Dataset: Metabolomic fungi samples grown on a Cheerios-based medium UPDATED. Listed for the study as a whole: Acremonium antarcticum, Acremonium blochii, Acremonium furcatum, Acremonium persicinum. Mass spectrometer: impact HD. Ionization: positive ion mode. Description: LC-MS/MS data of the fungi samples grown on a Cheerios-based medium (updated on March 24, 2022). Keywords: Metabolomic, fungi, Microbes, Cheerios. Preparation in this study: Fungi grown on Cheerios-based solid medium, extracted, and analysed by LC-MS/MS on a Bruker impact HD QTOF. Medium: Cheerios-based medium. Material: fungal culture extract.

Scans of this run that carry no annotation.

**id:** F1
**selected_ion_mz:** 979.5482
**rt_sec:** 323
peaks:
334.176;100
445.245;98
346.177;56
360.191;44
542.300;24
516.281;22
841.483;21
446.245;21
199.107;21
638.388;18
335.179;17
397.245;15
294.181;13
624.373;13
$$$$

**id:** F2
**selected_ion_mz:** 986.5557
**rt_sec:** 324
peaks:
334.177;100
445.244;58
360.193;57
346.176;38
459.259;34
542.299;28
638.390;20
335.180;19
446.247;16
361.195;15
652.404;14
516.283;14
397.247;13
855.501;13
$$$$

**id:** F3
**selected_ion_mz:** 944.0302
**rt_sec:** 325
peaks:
277.155;100
445.244;59
346.177;42
624.372;31
360.192;24
542.297;18
278.158;17
446.249;16
199.107;14
841.482;13
397.244;12
625.375;11
539.318;10
318.182;9
$$$$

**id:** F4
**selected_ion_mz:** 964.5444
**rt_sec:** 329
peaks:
445.245;100
324.290;80
346.175;79
334.176;66
360.194;53
608.380;38
446.249;31
542.302;29
199.108;27
516.280;22
381.245;19
457.250;18
565.311;17
335.111;16
$$$$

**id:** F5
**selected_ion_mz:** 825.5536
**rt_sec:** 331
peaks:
825.554;100
467.314;13
123.080;13
237.108;11
123.041;10
195.098;9
251.094;9
137.056;9
737.500;8
181.086;7
279.124;7
351.176;6
523.294;6
223.093;6
$$$$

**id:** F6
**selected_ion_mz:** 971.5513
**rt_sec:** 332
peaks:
334.176;100
445.244;99
346.176;65
622.391;52
360.192;44
542.297;36
446.248;25
516.281;25
381.250;23
335.179;22
199.107;20
623.396;17
523.324;17
825.486;15
$$$$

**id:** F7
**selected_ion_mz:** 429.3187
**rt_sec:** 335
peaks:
429.317;100
133.099;20
427.322;20
145.100;20
137.097;17
109.064;16
147.078;14
81.070;14
175.113;14
107.085;14
109.100;12
123.080;12
105.068;12
157.100;12
$$$$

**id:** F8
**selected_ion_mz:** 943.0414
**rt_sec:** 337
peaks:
379.336;100
445.245;61
277.154;59
346.178;41
380.341;39
344.195;29
638.381;24
526.304;21
446.249;21
199.107;14
841.495;12
253.196;12
637.373;11
137.056;10
$$$$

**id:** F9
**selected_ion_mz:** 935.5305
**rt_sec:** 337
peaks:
379.335;100
277.155;93
445.244;84
346.178;62
608.379;32
446.250;30
380.341;17
278.156;16
381.251;16
360.190;15
347.180;14
181.085;14
99.043;13
542.302;12
$$$$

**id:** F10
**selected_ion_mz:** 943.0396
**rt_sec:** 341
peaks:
277.155;100
445.245;83
346.176;62
622.396;45
446.248;31
360.191;24
199.107;22
623.396;20
278.157;18
381.251;16
523.326;16
542.298;15
318.183;12
347.179;11
$$$$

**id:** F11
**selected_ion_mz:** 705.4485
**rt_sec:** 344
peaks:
427.223;100
409.212;94
428.227;27
410.214;24
388.246;15
341.160;14
123.042;12
279.120;11
137.056;10
705.453;9
255.120;9
181.084;9
355.279;7
279.231;7
$$$$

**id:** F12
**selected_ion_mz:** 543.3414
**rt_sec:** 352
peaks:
407.241;100
543.341;82
322.185;39
321.181;34
149.074;29
408.244;21
396.261;16
395.255;11
523.358;11
334.274;10
411.306;10
294.189;7
397.260;6
323.182;5
$$$$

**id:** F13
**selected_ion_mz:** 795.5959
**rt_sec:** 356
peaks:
409.293;100
407.241;65
410.297;25
408.244;18
411.299;4
225.146;4
$$$$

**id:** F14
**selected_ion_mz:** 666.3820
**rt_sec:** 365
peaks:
407.240;100
295.150;22
408.244;22
309.167;13
266.151;12
280.165;9
151.072;8
423.236;7
123.042;7
421.255;6
181.086;6
567.310;5
123.080;5
138.065;5
$$$$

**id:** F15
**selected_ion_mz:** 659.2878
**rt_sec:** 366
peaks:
659.287;100
123.041;7
181.082;7
209.078;6
341.157;6
255.121;5
313.161;5
123.080;5
329.155;5
195.098;4
197.077;4
364.096;4
223.092;4
239.125;4
$$$$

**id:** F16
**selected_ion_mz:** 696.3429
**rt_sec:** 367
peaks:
581.244;100
659.290;58
637.305;57
582.249;30
638.308;25
525.183;21
421.256;16
295.153;14
181.083;14
393.087;13
123.041;12
337.021;11
123.079;11
223.093;10
$$$$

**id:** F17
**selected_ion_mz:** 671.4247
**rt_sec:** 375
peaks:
671.424;100
407.241;48
360.214;43
408.244;11
361.217;9
615.364;5
123.040;2
669.412;2
362.222;2
137.058;2
209.079;2
341.157;2
616.365;2
223.093;2
$$$$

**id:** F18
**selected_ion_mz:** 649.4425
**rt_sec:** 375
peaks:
345.181;100
317.186;74
389.172;35
401.244;28
299.175;21
346.185;21
317.152;21
343.166;18
318.190;16
445.234;12
373.250;11
361.176;11
371.161;11
270.149;10
$$$$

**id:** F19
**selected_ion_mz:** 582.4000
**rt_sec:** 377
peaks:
232.133;100
230.118;81
276.123;79
322.129;56
304.118;38
294.134;30
204.138;25
248.128;24
169.050;20
233.136;16
258.112;16
202.122;15
277.126;14
231.120;12
$$$$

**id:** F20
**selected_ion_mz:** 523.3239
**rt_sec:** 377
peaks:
523.325;100
521.309;33
467.263;6
465.248;5
468.264;2
466.250;1
179.103;1
122.097;1
221.115;1
123.078;1
209.077;1
277.139;1
223.097;1
123.041;1
$$$$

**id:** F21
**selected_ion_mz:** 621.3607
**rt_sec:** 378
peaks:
621.361;100
540.007;79
477.988;29
558.017;27
413.977;18
393.972;17
455.988;16
415.971;14
541.010;13
475.993;13
619.436;12
122.097;9
310.313;8
619.356;8
$$$$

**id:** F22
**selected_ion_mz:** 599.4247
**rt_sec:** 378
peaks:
322.129;100
276.123;99
232.133;98
230.117;73
304.118;50
294.134;42
546.305;38
302.102;38
378.191;26
548.320;24
169.050;23
248.129;19
323.132;17
277.127;17
$$$$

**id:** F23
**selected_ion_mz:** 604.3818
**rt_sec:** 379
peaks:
602.367;100
604.382;84
546.304;12
548.319;8
547.307;4
549.324;2
$$$$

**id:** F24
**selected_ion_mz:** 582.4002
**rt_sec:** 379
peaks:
230.118;100
302.103;48
276.123;45
179.034;31
232.133;22
231.121;15
274.108;13
322.129;13
332.187;12
260.092;11
303.106;10
304.117;10
320.113;10
376.175;9
$$$$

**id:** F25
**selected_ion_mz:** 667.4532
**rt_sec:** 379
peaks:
449.265;100
375.192;41
450.268;28
523.339;26
347.197;21
421.270;13
273.124;9
245.129;9
376.195;9
524.341;8
348.199;5
451.271;5
333.182;5
393.201;4
$$$$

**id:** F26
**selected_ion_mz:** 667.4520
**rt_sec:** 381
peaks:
449.265;100
375.191;47
347.197;31
450.268;25
421.269;20
523.339;17
273.124;15
123.041;14
407.238;12
245.128;12
360.214;11
376.194;9
123.079;8
181.082;8
$$$$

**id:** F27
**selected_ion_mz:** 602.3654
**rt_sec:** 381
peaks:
602.367;100
353.174;36
546.304;21
251.107;20
279.105;20
548.315;20
237.091;20
261.111;17
123.042;14
223.109;12
279.158;12
276.123;11
307.097;10
255.120;10
$$$$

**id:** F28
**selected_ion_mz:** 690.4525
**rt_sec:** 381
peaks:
353.175;100
307.098;83
251.110;61
279.101;60
325.179;59
381.171;55
351.159;42
329.160;32
209.078;32
123.041;32
455.240;28
354.179;26
261.104;26
195.099;26
$$$$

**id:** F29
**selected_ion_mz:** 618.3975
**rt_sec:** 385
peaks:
618.398;100
616.383;47
540.005;11
562.335;8
369.171;7
295.097;7
477.991;4
560.316;4
558.020;4
563.337;3
105.034;3
455.985;3
267.103;2
251.107;2
$$$$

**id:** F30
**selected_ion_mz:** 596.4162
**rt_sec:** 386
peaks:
244.134;100
290.138;47
277.107;47
316.117;35
246.150;29
237.109;26
123.079;25
123.041;25
195.099;23
181.085;23
137.058;22
318.134;21
179.034;16
295.118;15
$$$$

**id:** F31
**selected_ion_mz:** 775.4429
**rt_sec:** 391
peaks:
495.202;100
275.119;87
276.122;28
496.205;27
757.433;25
387.198;25
209.078;23
261.101;22
255.120;22
477.192;22
758.437;20
369.185;18
399.194;18
123.041;17
$$$$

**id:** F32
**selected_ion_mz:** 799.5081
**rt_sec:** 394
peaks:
799.510;100
663.410;13
279.158;11
664.411;5
578.354;4
407.241;4
797.498;4
743.444;3
503.278;3
577.350;2
360.215;2
504.279;2
652.424;2
280.163;2
$$$$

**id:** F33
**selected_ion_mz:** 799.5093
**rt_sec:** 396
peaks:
799.509;100
407.241;37
488.299;31
663.408;12
489.302;9
408.245;9
279.157;7
664.412;5
219.123;3
360.215;2
151.073;2
266.149;2
409.247;1
91.039;1
$$$$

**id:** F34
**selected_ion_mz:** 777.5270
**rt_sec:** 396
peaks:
443.184;100
397.175;58
415.187;53
369.181;50
371.194;39
529.331;37
445.270;37
444.186;31
335.257;27
573.318;27
399.192;24
517.255;23
425.170;22
473.267;21
$$$$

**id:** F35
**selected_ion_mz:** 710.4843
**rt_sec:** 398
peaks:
376.140;100
330.134;95
284.128;70
302.139;69
348.144;67
286.143;45
386.196;43
394.150;30
404.207;28
358.129;25
312.124;24
314.138;21
377.143;21
332.149;21
$$$$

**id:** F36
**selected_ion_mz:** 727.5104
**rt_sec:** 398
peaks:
376.139;100
330.134;70
676.403;67
348.144;64
302.139;50
284.128;46
386.197;41
394.151;38
450.212;36
404.209;33
506.276;32
674.387;27
286.145;24
358.129;20
$$$$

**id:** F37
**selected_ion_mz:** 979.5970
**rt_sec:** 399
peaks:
976.598;100
979.595;93
651.407;86
977.605;66
732.466;28
733.467;24
649.389;22
652.415;15
730.452;10
650.390;10
443.231;9
653.420;9
351.185;8
123.081;7
$$$$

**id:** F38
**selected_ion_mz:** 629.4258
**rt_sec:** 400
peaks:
277.144;100
203.070;65
221.081;33
305.139;32
379.212;29
175.075;22
249.149;21
161.059;21
249.076;20
351.216;20
278.147;19
231.064;10
263.127;9
295.153;8
$$$$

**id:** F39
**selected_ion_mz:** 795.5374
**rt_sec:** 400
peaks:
577.348;100
651.422;47
261.221;35
503.275;33
429.203;32
578.351;25
652.427;20
447.212;17
549.353;17
401.206;16
407.239;13
475.281;10
353.269;10
504.280;10
$$$$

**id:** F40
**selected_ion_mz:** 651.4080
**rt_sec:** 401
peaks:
649.394;100
651.408;83
593.334;7
223.094;6
595.340;6
137.057;5
329.161;3
648.433;3
251.126;3
237.107;3
594.342;3
123.080;3
195.100;3
293.138;3
$$$$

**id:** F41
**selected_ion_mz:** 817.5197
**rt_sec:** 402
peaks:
817.518;100
814.529;12
477.320;8
123.042;7
815.529;7
560.393;5
181.084;4
351.210;4
255.118;4
267.120;4
367.174;4
137.059;4
491.326;4
761.456;4
$$$$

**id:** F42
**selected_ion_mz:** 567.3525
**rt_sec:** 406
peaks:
215.070;100
289.143;94
233.081;53
187.076;49
317.139;44
261.075;32
261.149;29
243.065;27
275.129;24
219.066;22
216.074;19
205.086;16
173.059;14
363.218;13
$$$$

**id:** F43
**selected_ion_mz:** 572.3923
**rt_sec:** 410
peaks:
572.391;100
255.121;43
329.160;40
123.041;38
181.082;35
248.128;30
137.058;28
295.155;23
512.372;22
311.142;21
460.271;21
197.077;21
237.107;20
400.246;20
$$$$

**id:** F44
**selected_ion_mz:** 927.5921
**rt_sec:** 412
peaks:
927.592;100
279.157;8
407.240;8
219.124;7
616.384;6
347.206;5
151.072;4
663.406;4
266.148;3
535.322;3
488.299;2
705.435;2
617.384;2
925.591;2
$$$$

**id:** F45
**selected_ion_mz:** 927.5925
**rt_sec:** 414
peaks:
927.594;100
407.241;17
616.383;15
617.389;5
219.123;4
408.245;4
279.156;3
266.149;3
663.407;3
151.073;2
347.206;2
925.617;1
706.433;1
664.412;1
$$$$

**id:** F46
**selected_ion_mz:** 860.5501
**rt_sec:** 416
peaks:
860.550;100
858.535;7
804.487;3
805.489;1
$$$$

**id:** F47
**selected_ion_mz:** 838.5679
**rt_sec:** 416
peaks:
402.155;100
384.145;53
448.162;47
458.218;44
420.165;36
356.149;35
514.281;30
403.159;26
430.150;24
504.224;21
374.161;20
338.138;19
440.207;16
385.148;15
$$$$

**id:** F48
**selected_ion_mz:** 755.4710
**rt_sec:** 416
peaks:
755.471;100
699.406;3
753.456;2
700.414;2
357.133;1
329.142;1
431.210;1
123.042;1
184.073;1
319.083;1
255.065;1
405.227;1
331.155;1
257.080;1
$$$$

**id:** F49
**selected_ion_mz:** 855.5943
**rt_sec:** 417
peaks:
402.155;100
804.488;70
448.160;64
458.219;52
504.223;46
384.145;44
420.167;44
514.280;41
634.360;41
356.151;31
430.151;29
403.158;26
802.473;22
578.297;21
$$$$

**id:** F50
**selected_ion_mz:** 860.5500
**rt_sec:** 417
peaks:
860.550;100
858.535;28
804.486;3
805.489;1
802.473;1
$$$$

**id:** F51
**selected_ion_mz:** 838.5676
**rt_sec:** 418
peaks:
402.155;100
458.218;52
384.144;48
448.161;39
356.149;38
514.281;37
338.139;34
420.167;33
440.207;25
504.223;25
403.158;22
430.149;18
374.160;16
412.213;16
$$$$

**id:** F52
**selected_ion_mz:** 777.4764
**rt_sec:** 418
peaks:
777.477;100
721.416;5
723.427;4
722.415;2
724.433;2
774.520;1
433.225;1
339.104;1
775.524;1
377.155;1
321.098;1
367.103;1
197.079;1
335.262;1
$$$$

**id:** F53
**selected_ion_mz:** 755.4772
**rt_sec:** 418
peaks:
755.471;100
321.097;30
377.161;20
433.222;19
303.086;17
319.081;16
367.102;13
339.108;11
359.149;10
275.092;10
753.456;8
349.093;8
375.145;7
301.071;7
$$$$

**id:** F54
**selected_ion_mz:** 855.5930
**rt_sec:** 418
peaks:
802.469;100
804.487;74
514.279;70
402.155;66
486.286;54
458.217;53
338.138;51
504.221;41
356.149;40
384.145;37
412.211;37
448.163;37
440.205;34
588.354;32
$$$$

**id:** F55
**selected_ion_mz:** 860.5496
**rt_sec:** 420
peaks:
860.550;100
858.536;30
471.237;5
415.176;4
527.300;4
804.486;3
528.302;1
802.469;1
416.178;1
563.226;1
472.241;1
805.490;1
731.414;1
581.241;1
$$$$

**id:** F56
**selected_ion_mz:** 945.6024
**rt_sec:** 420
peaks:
945.602;100
942.605;4
941.603;4
407.241;2
123.042;2
943.618;2
889.531;1
197.078;1
181.086;1
195.099;1
890.549;1
325.162;1
209.078;1
691.442;1
$$$$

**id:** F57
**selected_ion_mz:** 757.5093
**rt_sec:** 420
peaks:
755.471;100
433.222;42
321.097;40
377.160;34
257.080;27
303.087;22
359.150;21
367.103;21
331.155;18
339.108;16
275.091;16
375.143;15
357.134;15
319.080;13
$$$$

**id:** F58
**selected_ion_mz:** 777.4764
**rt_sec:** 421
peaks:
777.477;100
721.413;5
723.428;4
722.417;2
257.081;1
724.432;1
405.228;1
279.158;1
774.516;1
433.222;1
507.296;1
649.355;1
331.155;1
479.303;1
$$$$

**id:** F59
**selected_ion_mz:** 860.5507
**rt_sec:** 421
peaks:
860.550;100
858.533;17
279.156;4
804.485;3
123.041;2
209.076;2
181.082;2
407.241;1
779.493;1
805.492;1
266.148;1
197.080;1
857.587;1
255.126;1
$$$$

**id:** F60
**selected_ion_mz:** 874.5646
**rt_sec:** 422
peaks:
874.564;100
872.550;74
816.487;2
818.500;2
$$$$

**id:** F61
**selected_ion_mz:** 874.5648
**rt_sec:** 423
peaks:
874.564;100
872.549;79
818.501;2
816.488;2
$$$$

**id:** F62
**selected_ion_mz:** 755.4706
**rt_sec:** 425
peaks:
755.471;100
699.408;4
700.407;2
753.456;1
625.337;1
$$$$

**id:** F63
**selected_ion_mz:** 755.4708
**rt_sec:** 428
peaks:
755.471;100
255.120;10
123.041;9
209.077;6
181.083;5
179.066;5
699.397;5
137.057;5
395.191;5
184.072;4
223.095;4
267.118;4
381.190;4
385.180;4
$$$$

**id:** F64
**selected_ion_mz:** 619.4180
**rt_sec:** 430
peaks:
619.419;100
617.402;15
540.006;12
477.987;5
563.353;4
617.465;4
123.041;3
393.972;3
558.016;3
329.158;2
565.376;2
209.078;2
617.352;2
255.121;2
$$$$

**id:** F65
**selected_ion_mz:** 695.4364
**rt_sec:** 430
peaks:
269.081;100
343.154;51
241.085;36
315.160;33
417.229;25
287.089;19
371.149;19
237.108;17
123.041;16
361.166;16
329.157;15
227.070;15
270.084;14
320.153;12
$$$$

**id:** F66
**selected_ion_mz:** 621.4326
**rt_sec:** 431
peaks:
621.434;100
619.420;31
540.005;9
565.372;4
477.984;3
455.988;2
558.012;2
393.967;2
122.095;2
209.078;2
329.158;2
123.041;2
566.372;2
137.057;2
$$$$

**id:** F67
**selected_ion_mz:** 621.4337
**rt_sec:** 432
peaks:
621.434;100
619.422;22
540.008;7
565.370;4
558.013;3
477.990;3
122.098;2
393.972;2
137.056;2
181.082;1
123.041;1
209.078;1
563.361;1
329.156;1
$$$$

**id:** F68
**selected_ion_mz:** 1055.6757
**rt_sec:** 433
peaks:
1055.676;100
407.239;10
488.298;9
360.216;8
744.459;7
663.409;7
279.159;5
745.473;3
919.572;3
664.401;3
123.040;2
408.250;2
255.118;2
151.074;2
$$$$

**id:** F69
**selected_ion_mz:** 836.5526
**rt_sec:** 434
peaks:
836.552;100
688.407;35
689.410;14
734.485;12
762.483;7
632.415;6
558.344;6
632.346;6
586.339;5
660.411;5
484.271;5
735.484;5
690.411;4
410.195;4
$$$$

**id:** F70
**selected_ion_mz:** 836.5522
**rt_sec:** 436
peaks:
836.552;100
688.406;27
689.408;11
586.338;8
734.483;7
632.341;5
484.270;5
762.476;5
558.342;5
512.266;4
660.410;4
735.493;4
632.415;3
690.416;3
$$$$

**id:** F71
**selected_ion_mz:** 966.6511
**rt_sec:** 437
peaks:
456.164;100
502.171;94
474.177;66
512.229;63
586.303;45
530.237;42
520.183;38
632.308;35
428.171;35
410.159;32
642.363;31
438.154;30
513.229;29
576.242;29
$$$$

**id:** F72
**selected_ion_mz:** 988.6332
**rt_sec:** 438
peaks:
988.634;100
986.618;44
932.573;1
$$$$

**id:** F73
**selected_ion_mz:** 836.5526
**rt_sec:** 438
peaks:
836.554;100
688.408;20
586.341;12
734.485;10
512.265;7
486.286;6
484.268;6
689.406;6
660.409;5
587.344;5
558.347;5
238.108;4
468.273;4
412.215;4
$$$$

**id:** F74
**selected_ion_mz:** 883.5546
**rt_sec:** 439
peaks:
883.554;100
881.541;11
881.632;4
459.240;2
123.040;2
385.169;2
561.304;2
505.245;1
827.490;1
253.105;1
375.108;1
357.168;1
403.175;1
487.226;1
$$$$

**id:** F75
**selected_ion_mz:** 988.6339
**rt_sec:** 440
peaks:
988.635;100
986.622;12
932.570;1
933.576;1
986.532;1
$$$$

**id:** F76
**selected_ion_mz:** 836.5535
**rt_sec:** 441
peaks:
836.552;100
688.406;20
586.340;8
689.408;7
512.264;6
734.482;6
484.268;5
486.284;4
558.343;4
660.411;4
632.343;3
587.343;3
735.491;3
762.481;3
$$$$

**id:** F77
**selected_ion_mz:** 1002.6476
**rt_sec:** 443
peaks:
1002.648;100
1000.632;69
1000.508;2
946.586;1
$$$$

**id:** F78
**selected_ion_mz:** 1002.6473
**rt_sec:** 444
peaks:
1002.648;100
1000.634;83
122.094;2
$$$$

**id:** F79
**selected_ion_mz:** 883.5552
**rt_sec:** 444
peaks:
883.555;100
385.165;3
459.238;3
561.307;2
533.309;2
827.491;2
431.170;2
487.231;2
881.536;2
311.093;1
329.101;1
828.490;1
505.245;1
413.159;1
$$$$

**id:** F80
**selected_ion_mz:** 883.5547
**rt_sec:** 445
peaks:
883.554;100
827.493;3
881.541;2
459.237;1
828.500;1
385.164;1
487.232;1
561.307;1
431.174;1
$$$$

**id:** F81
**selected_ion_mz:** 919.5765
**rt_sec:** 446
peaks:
919.575;100
863.511;2
864.516;1
$$$$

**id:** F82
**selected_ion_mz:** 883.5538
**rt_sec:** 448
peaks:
883.554;100
827.495;2
881.534;1
828.490;1
123.042;1
181.085;1
$$$$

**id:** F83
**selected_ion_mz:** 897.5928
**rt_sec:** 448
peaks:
895.557;100
499.234;93
573.306;92
443.170;87
387.109;80
517.244;68
433.113;60
405.119;52
471.237;51
425.161;45
461.182;42
415.176;42
341.103;42
397.166;42
$$$$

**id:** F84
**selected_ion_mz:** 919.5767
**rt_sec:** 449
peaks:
919.577;100
863.513;2
864.515;1
$$$$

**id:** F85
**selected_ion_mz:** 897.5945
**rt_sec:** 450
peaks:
499.232;100
573.306;76
443.171;62
471.237;57
397.166;53
517.243;51
425.160;38
647.380;36
341.101;35
574.310;34
895.559;31
500.238;30
387.108;28
545.310;28
$$$$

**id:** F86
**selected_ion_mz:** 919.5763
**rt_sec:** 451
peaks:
919.576;100
863.509;2
864.517;1
266.148;1
$$$$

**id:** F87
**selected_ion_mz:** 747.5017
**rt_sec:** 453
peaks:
747.502;100
745.487;9
691.438;3
255.121;1
692.440;1
693.450;1
387.200;1
385.187;1
195.097;1
689.419;1
137.057;1
279.160;1
329.156;1
617.364;1
$$$$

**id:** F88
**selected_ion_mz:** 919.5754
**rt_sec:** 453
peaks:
919.577;100
863.514;2
916.616;2
864.517;1
917.616;1
137.055;1
267.119;1
151.071;1
499.252;1
123.040;1
$$$$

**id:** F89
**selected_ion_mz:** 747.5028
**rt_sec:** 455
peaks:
747.502;100
745.488;10
691.441;4
693.454;3
694.455;1
744.539;1
123.042;1
692.440;1
689.414;1
745.394;1
393.191;1
122.095;1
195.101;1
237.115;1
$$$$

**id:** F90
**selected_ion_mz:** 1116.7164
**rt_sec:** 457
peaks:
1116.715;100
1114.702;26
237.110;3
123.043;3
343.174;1
1114.570;1
749.497;1
323.150;1
623.323;1
527.277;1
197.076;1
$$$$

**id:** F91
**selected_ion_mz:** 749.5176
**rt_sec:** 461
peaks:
749.517;100
747.503;34
269.103;5
693.453;4
251.091;4
687.484;4
181.083;2
123.041;1
688.489;1
575.355;1
233.082;1
255.122;1
385.185;1
329.154;1
$$$$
